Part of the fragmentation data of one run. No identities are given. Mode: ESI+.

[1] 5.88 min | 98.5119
ProductMz,Intensity
74.9387,87
77.9979,359
87.0041,999
95.0084,116
95.9749,107
96.0089,520
97.0091,169

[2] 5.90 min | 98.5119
ProductMz,Intensity
77.9989,77
80.9382,53
87.0035,999
90.9485,74
96.0098,607
97.0118,93

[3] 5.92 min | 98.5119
ProductMz,Intensity
86.0064,364
87.0035,827
89.9627,119
90.8916,159
90.9471,112
95.0092,185
96.0086,999

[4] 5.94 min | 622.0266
ProductMz,Intensity
186.9002,88
207.0494,91
245.9399,96
247.9389,91
255.0701,80
332.8511,80
337.8201,88
349.9457,80
540.0103,184
622.0323,999

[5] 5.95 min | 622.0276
ProductMz,Intensity
251.9505,79
379.8690,75
477.9856,105
506.0007,77
518.2780,90
521.9453,123
537.7853,72
546.7816,75
590.4752,72
622.0323,999

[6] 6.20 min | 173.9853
ProductMz,Intensity
81.9613,158
121.9609,200
131.9282,293
132.0052,125
133.9299,163
149.9375,999
150.0136,218
151.9378,209
151.9758,121
173.9852,270

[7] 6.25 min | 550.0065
ProductMz,Intensity
133.9662,134
168.0535,119
241.0816,123
247.9318,145
412.9377,123
515.9633,115
523.9804,115
526.5121,163
526.9911,999
538.5004,123

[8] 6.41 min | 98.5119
ProductMz,Intensity
77.9993,154
78.0170,135
82.9963,123
86.0066,108
87.0041,999
90.0107,81
92.1024,85
94.0589,116
95.9852,123
96.0099,336

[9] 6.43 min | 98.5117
ProductMz,Intensity
81.9382,97
87.0052,922
88.0034,274
90.0065,145
90.9466,77
95.0100,137
96.0080,999

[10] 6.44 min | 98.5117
ProductMz,Intensity
77.9979,147
82.9924,43
86.0057,55
87.0032,999
88.0075,51
90.0083,77
90.9474,92
96.0081,524

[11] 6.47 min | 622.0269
ProductMz,Intensity
120.0525,140
221.1343,125
270.9082,140
331.9607,151
356.3446,107
393.9752,114
459.3345,107
475.9897,103
529.4185,144
622.0277,999

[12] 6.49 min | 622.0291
ProductMz,Intensity
124.0069,93
186.9491,77
291.9074,77
375.1206,85
393.4165,80
409.0552,104
475.9907,155
539.9967,83
591.8092,93
622.0306,999

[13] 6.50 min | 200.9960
ProductMz,Intensity
115.9753,257
118.9404,125
159.9672,390
160.9739,141
176.9391,152
176.9702,127
177.9586,281
177.9805,999
188.9780,135
195.9674,133

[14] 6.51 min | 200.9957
ProductMz,Intensity
146.9600,105
158.9583,114
159.9691,325
160.9664,175
177.9579,233
177.9798,999
178.9726,194
190.0280,100
192.0899,175
195.9642,172

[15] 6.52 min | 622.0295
ProductMz,Intensity
245.9357,214
269.9987,117
299.1202,103
310.9320,110
316.0868,100
365.9785,110
393.9704,110
539.9838,110
595.7609,131
622.0307,999

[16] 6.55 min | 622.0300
ProductMz,Intensity
152.0277,136
187.9594,118
212.8290,118
290.0412,122
374.1365,111
377.4488,157
413.9793,198
475.9931,115
571.9788,111
622.0331,999

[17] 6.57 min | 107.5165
ProductMz,Intensity
77.0005,999
86.0055,323
95.0075,852

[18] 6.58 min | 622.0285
ProductMz,Intensity
170.9630,76
391.3222,79
496.3650,79
505.3508,92
540.0010,148
547.8973,87
558.0096,110
564.8745,76
619.1893,87
622.0256,999

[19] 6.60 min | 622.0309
ProductMz,Intensity
208.9662,121
225.9251,96
245.9447,131
254.9280,90
287.9525,100
290.9275,174
393.9729,115
456.9821,100
519.5227,140
622.0303,999

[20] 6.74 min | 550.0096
ProductMz,Intensity
115.9582,153
131.9727,98
404.3072,83
470.8205,101
470.9919,110
471.4747,92
492.3343,92
519.0069,101
526.9948,999
527.4969,331

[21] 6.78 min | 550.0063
ProductMz,Intensity
151.9774,104
247.9365,120
256.9673,120
328.2473,101
346.2444,111
491.1169,104
525.9979,114
526.9888,999
527.5046,174
527.9968,253

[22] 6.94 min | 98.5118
ProductMz,Intensity
77.9981,239
86.0056,128
87.0036,999
90.9447,81
96.0090,721

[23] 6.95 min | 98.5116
ProductMz,Intensity
77.9969,127
86.0072,127
87.0035,999
88.0087,140
96.0100,448

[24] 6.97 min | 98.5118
ProductMz,Intensity
77.9971,142
87.0051,999
87.0412,74
87.1130,77
95.0099,278
96.0086,510

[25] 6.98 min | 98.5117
ProductMz,Intensity
77.9996,282
86.0066,102
87.0036,999
87.0813,52
90.9479,49
96.0074,291
96.9968,102

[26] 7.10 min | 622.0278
ProductMz,Intensity
133.0776,107
191.0003,95
225.9301,95
304.1258,98
352.1904,95
475.9737,98
478.0362,98
540.0079,248
558.0140,119
622.0276,999

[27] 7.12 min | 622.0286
ProductMz,Intensity
156.0261,108
198.0278,92
388.3343,89
417.0078,95
477.9897,189
482.5540,79
526.7795,84
540.0178,189
558.0240,150
622.0298,999

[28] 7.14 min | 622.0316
ProductMz,Intensity
226.9165,115
249.9178,119
292.9208,173
306.1331,123
314.3773,115
333.9399,119
418.7997,119
477.9860,226
487.3755,144
622.0327,999

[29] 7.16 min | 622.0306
ProductMz,Intensity
196.9456,99
274.8867,89
454.7381,99
477.0559,92
477.9860,177
558.0074,141
562.7245,89
563.7731,105
578.9987,89
622.0261,999

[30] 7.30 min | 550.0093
ProductMz,Intensity
115.9603,325
133.9700,194
263.9600,111
332.9976,117
349.3786,107
360.8759,181
465.0909,124
465.8983,111
518.1797,114
526.9932,999

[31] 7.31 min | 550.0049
ProductMz,Intensity
115.9574,278
270.0878,139
378.2554,126
395.9962,117
428.4191,152
471.4919,195
497.3928,122
504.4145,126
518.0002,143
526.9919,999

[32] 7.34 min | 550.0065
ProductMz,Intensity
133.9681,126
323.7100,112
384.3083,97
525.9836,126
526.9869,999
527.4953,464
527.9951,203
530.9871,135
531.5242,109
538.5035,212

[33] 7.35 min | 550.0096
ProductMz,Intensity
115.9564,107
133.9663,119
309.1654,69
402.9216,67
420.4725,75
476.2981,67
525.9927,88
526.9922,999
527.4930,323
530.9932,73

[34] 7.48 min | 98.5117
ProductMz,Intensity
87.0034,999
88.0060,56
89.9633,48
90.9511,46
95.0092,94
96.0095,257

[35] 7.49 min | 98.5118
ProductMz,Intensity
87.0044,663
95.0086,168
96.0092,999

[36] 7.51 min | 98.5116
ProductMz,Intensity
76.9978,72
77.9960,153
80.9425,148
87.0036,999
88.9429,110
89.9631,76
95.0120,282
96.0107,918
96.1119,110

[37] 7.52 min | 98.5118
ProductMz,Intensity
77.9971,264
86.0046,435
87.0029,999
87.0614,139
90.9462,106
96.0094,980

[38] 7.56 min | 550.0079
ProductMz,Intensity
115.9591,321
177.0586,82
208.8873,82
268.8534,106
361.4052,96
417.6534,82
470.9817,85
525.9863,88
526.9937,999
527.5020,120

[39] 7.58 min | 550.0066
ProductMz,Intensity
115.9601,299
207.7947,117
255.7910,114
454.3644,108
526.9897,999
527.4969,340
528.0013,205
530.9933,167
538.5067,237
538.9991,158

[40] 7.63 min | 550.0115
ProductMz,Intensity
133.9696,413
250.9127,138
327.9567,190
399.7466,138
513.3292,134
526.5019,164
526.9902,999
527.4999,306
528.0001,155
530.9870,155

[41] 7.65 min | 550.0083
ProductMz,Intensity
115.9564,112
289.8845,138
411.8344,119
432.8330,112
443.2740,123
449.9452,119
457.3380,112
470.2625,134
526.9931,999
527.5016,127

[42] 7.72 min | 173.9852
ProductMz,Intensity
116.9752,121
131.9270,610
149.9399,999
149.9620,228
149.9753,169
150.0093,187
150.9777,287
151.9493,107
167.9717,169
173.9839,595

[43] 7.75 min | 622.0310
ProductMz,Intensity
265.9487,104
275.0110,104
289.9435,87
337.7634,87
445.1508,90
558.0292,196
565.8495,95
615.6052,95
618.4420,84
622.0350,999

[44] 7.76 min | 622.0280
ProductMz,Intensity
208.9940,103
225.0345,75
245.9392,103
318.7867,63
351.2730,70
506.1224,65
538.7265,83
539.9839,65
619.5444,68
622.0297,999

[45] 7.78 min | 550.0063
ProductMz,Intensity
115.9597,110
133.9689,172
228.9900,93
321.9251,138
389.8801,96
482.9514,93
526.9887,999
527.4937,141
530.9799,138
537.4952,100

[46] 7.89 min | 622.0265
ProductMz,Intensity
183.8494,116
238.9876,154
255.9533,87
287.9498,129
460.8107,151
508.8546,103
539.9982,193
555.9808,129
571.6896,106
622.0297,999

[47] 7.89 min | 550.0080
ProductMz,Intensity
133.9591,192
374.8508,122
446.8246,163
470.8937,122
470.9702,122
511.1104,122
526.9982,999
527.4832,196
531.4908,175
547.3895,147

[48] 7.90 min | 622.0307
ProductMz,Intensity
165.0007,73
212.9132,76
267.9319,107
269.9417,84
290.9285,126
352.7439,97
354.1325,87
393.9749,144
555.9539,87
622.0327,999

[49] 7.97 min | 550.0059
ProductMz,Intensity
133.9763,149
470.9857,159
479.3679,139
508.5845,116
509.9385,132
525.9999,129
526.9932,999
527.4969,321
531.0062,152
548.3829,122

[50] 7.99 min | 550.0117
ProductMz,Intensity
115.9580,182
182.9638,91
319.8291,91
358.8609,113
409.3495,109
440.8206,113
514.9775,91
526.9895,999
528.9930,254
530.9950,105

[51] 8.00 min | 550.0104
ProductMz,Intensity
89.0592,161
106.0346,151
115.9594,278
133.9670,331
175.9794,210
247.9322,151
526.9959,999
527.9849,244
538.4908,200
538.9987,151

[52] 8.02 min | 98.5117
ProductMz,Intensity
77.9990,43
80.9368,32
87.0038,999
87.0756,69
89.9600,39
90.9458,89
95.0104,126
96.0095,563
96.0726,69
97.0106,85

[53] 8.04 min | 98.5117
ProductMz,Intensity
78.0016,165
81.9418,96
86.0064,361
87.0041,987
90.9458,54
96.0075,999

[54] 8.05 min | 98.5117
ProductMz,Intensity
74.9417,89
86.0060,412
87.0043,999
90.9459,150
91.9514,117
96.0095,898

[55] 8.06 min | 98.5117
ProductMz,Intensity
77.0035,100
77.9982,136
81.9593,60
86.0058,86
87.0037,999
88.0230,67
89.9663,43
91.0920,48
95.0104,145
96.0102,186

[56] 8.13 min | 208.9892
ProductMz,Intensity
98.9700,141
123.9761,265
152.0829,137
166.9643,149
167.9631,498
169.1152,129
185.9746,999
187.9732,207
188.1284,129
189.0403,120

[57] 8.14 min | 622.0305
ProductMz,Intensity
351.9684,70
369.7691,68
403.2840,68
439.4965,61
453.7707,70
511.3775,68
540.0106,127
575.7698,64
595.2737,107
622.0278,999

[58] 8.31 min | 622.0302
ProductMz,Intensity
284.8856,119
289.9455,119
400.7067,136
450.4951,149
470.9380,145
479.9862,123
502.8238,128
536.1586,128
539.9970,128
622.0240,999

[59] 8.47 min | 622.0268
ProductMz,Intensity
303.9170,124
406.3349,120
413.9758,124
443.9157,120
545.7505,116
555.7144,116
558.0162,193
562.2890,133
608.7391,141
622.0281,999

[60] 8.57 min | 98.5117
ProductMz,Intensity
82.9986,159
87.0046,766
90.9452,151
95.0121,155
96.0076,999

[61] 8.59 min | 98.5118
ProductMz,Intensity
77.9970,102
87.0043,999
90.9471,104
95.0138,73
96.0095,670

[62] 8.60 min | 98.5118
ProductMz,Intensity
86.0075,158
87.0033,999
95.0106,195
96.0083,683

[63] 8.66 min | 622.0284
ProductMz,Intensity
159.1155,86
227.9267,137
245.9413,197
289.9406,121
297.9153,89
339.0287,105
392.1324,92
474.5410,86
540.0145,181
622.0228,999

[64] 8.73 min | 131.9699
ProductMz,Intensity
113.9631,37
121.9660,999
123.9526,44

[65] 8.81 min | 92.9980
ProductMz,Intensity
90.1179,75
91.0017,999

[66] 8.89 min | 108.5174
ProductMz,Intensity
77.9994,329
86.0068,346
87.0038,999
96.0060,593
98.0129,143
98.9471,318
105.0154,181

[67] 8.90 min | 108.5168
ProductMz,Intensity
77.9988,70
86.0066,90
87.0030,999
90.0098,113
96.0057,216
98.0129,196
99.0155,107
99.9479,93
100.9426,67

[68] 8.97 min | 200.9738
ProductMz,Intensity
97.9731,154
118.9423,150
119.9175,140
147.9828,145
158.9617,333
159.9459,150
159.9704,478
176.9690,150
176.9888,183
177.9791,999

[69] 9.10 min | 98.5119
ProductMz,Intensity
77.9981,127
87.0040,751
88.0048,137
96.0090,999
97.0107,152

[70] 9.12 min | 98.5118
ProductMz,Intensity
77.9970,254
87.0040,999
88.0072,368
89.9493,140
94.9525,105
96.0079,657

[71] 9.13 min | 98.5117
ProductMz,Intensity
86.0075,66
87.0033,247
89.5061,49
95.5094,115
96.0075,438
96.5063,80
98.5111,999

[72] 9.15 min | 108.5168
ProductMz,Intensity
77.9989,161
80.9371,145
86.0047,111
87.0032,999
95.0104,328
96.0092,351
98.0137,159
98.9536,134
99.0185,89
99.9460,161

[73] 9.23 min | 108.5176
ProductMz,Intensity
77.9974,121
80.9295,159
86.0082,265
87.0030,999
95.0134,545
96.0094,757
97.0286,235
98.0099,265
98.9500,386
99.9492,144

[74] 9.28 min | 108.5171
ProductMz,Intensity
77.9974,179
80.9386,43
87.0032,999
90.9507,95
96.0099,360
98.0135,320
98.9493,173
99.0098,60

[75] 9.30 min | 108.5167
ProductMz,Intensity
80.9390,207
87.0032,999
96.0101,331
97.0080,112
98.0114,245
98.9493,224
99.0105,108
105.0145,86

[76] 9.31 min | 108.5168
ProductMz,Intensity
78.0007,195
80.9386,65
82.9971,119
86.0073,172
87.0043,999
90.9494,92
96.0102,421
98.0159,138
98.9445,122

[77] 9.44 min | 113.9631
ProductMz,Intensity
89.9980,86
90.9460,350
91.0001,441
91.9976,175
100.0065,137
100.9409,60
102.0089,109
103.0114,237
104.0080,148
113.9635,999

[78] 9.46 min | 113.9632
ProductMz,Intensity
90.9446,201
91.0000,477
92.0002,232
100.0061,85
100.9436,216
101.0050,114
102.0070,214
103.0117,225
104.0077,153
113.9641,999

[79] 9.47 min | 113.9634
ProductMz,Intensity
82.9916,81
90.9462,121
91.0025,346
91.9999,143
100.0063,143
101.0037,60
102.0084,87
103.0103,127
104.0078,45
113.9639,999

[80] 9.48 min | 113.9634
ProductMz,Intensity
89.9981,52
90.9481,202
90.9998,384
91.9996,228
100.0072,59
100.9401,54
102.0088,78
103.0079,207
112.0176,59
113.9639,999

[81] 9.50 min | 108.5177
ProductMz,Intensity
77.9995,248
80.9374,43
87.0041,999
96.0093,641
98.9314,83
98.9542,212

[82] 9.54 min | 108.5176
ProductMz,Intensity
86.0059,235
87.0033,999
95.0128,164
96.0095,200
97.0318,221
98.0161,328
98.9519,150
99.9484,193
105.0119,285
106.8493,93

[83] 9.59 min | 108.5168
ProductMz,Intensity
80.9398,103
87.0044,999
95.0106,166
96.0087,660
98.9427,115
104.0130,155

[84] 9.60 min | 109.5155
ProductMz,Intensity
82.9951,111
86.9531,59
87.0037,825
88.0072,146
95.0103,108
96.0093,999
97.0300,80
98.0154,94
98.9453,128
99.0137,184

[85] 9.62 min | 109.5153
ProductMz,Intensity
78.0004,251
82.9393,54
86.0052,140
87.0036,999
96.0088,251
97.0074,84
97.1302,103
98.0130,76
99.9492,91
105.0127,84

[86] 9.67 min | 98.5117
ProductMz,Intensity
80.9379,100
87.0026,999
88.0067,150
96.0085,445

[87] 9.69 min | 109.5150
ProductMz,Intensity
77.9993,253
80.9382,81
87.0050,999
96.0101,315
96.9829,94
97.0086,156
98.0141,197
99.0120,103
99.9460,109
100.9465,106

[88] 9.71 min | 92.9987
ProductMz,Intensity
82.0006,293
90.9270,131
91.0006,999

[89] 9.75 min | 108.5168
ProductMz,Intensity
78.0000,325
80.9407,171
86.0068,195
87.0027,999
96.0121,479
98.0120,414
98.9500,106
106.1356,138

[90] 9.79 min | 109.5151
ProductMz,Intensity
77.9986,176
80.9349,94
86.0046,88
87.0029,999
95.9900,82
96.0093,500
98.0132,292
98.9500,195
99.9479,113
100.9485,166

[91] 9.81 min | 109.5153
ProductMz,Intensity
87.0020,999
88.0052,93
88.0198,86
89.9505,93
90.0058,97
95.0118,97
96.0071,401
98.0126,173
99.0113,166
105.0151,107

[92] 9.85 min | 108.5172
ProductMz,Intensity
76.9989,171
87.0029,999
90.9059,329
98.9521,268
100.0231,195

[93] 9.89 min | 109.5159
ProductMz,Intensity
86.0072,132
87.0039,999
95.0095,192
96.0079,456
97.0089,119
98.0173,228
98.9466,155
99.0107,114
99.9490,91
100.9397,73

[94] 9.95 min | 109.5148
ProductMz,Intensity
77.9990,420
80.9378,118
83.9954,118
87.0033,999
87.1143,102
95.0120,154
96.0074,850
97.0090,569
98.0133,184
99.9465,271

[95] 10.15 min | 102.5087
ProductMz,Intensity
90.9978,999
91.0641,193
91.9954,354

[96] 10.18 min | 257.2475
ProductMz,Intensity
85.0995,80
95.0875,83
101.0591,162
109.1027,95
147.0421,74
171.9960,77
173.9917,135
227.0086,83
253.9519,116
257.2498,999

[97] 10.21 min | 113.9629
ProductMz,Intensity
86.9938,134
91.0007,999
91.1249,89
92.0023,237
99.0084,129
99.9532,89
100.0050,386
103.0080,272
104.0095,420
113.9623,242

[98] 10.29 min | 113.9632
ProductMz,Intensity
74.9868,207
89.0021,207
89.9495,185
90.9988,859
91.9982,422
100.0079,229
102.0086,584
103.0089,444
104.0062,999
111.0144,155

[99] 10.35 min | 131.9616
ProductMz,Intensity
103.9508,33
121.9659,999
123.9617,106
131.9609,142

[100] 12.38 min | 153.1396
ProductMz,Intensity
121.9647,999
122.9731,113
123.9646,653
125.0697,78
144.9832,328
145.9884,71
146.9816,314
147.9687,81
147.9895,71
153.1374,918

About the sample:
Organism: Citrus sinensis
Mass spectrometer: maXis 4G
Run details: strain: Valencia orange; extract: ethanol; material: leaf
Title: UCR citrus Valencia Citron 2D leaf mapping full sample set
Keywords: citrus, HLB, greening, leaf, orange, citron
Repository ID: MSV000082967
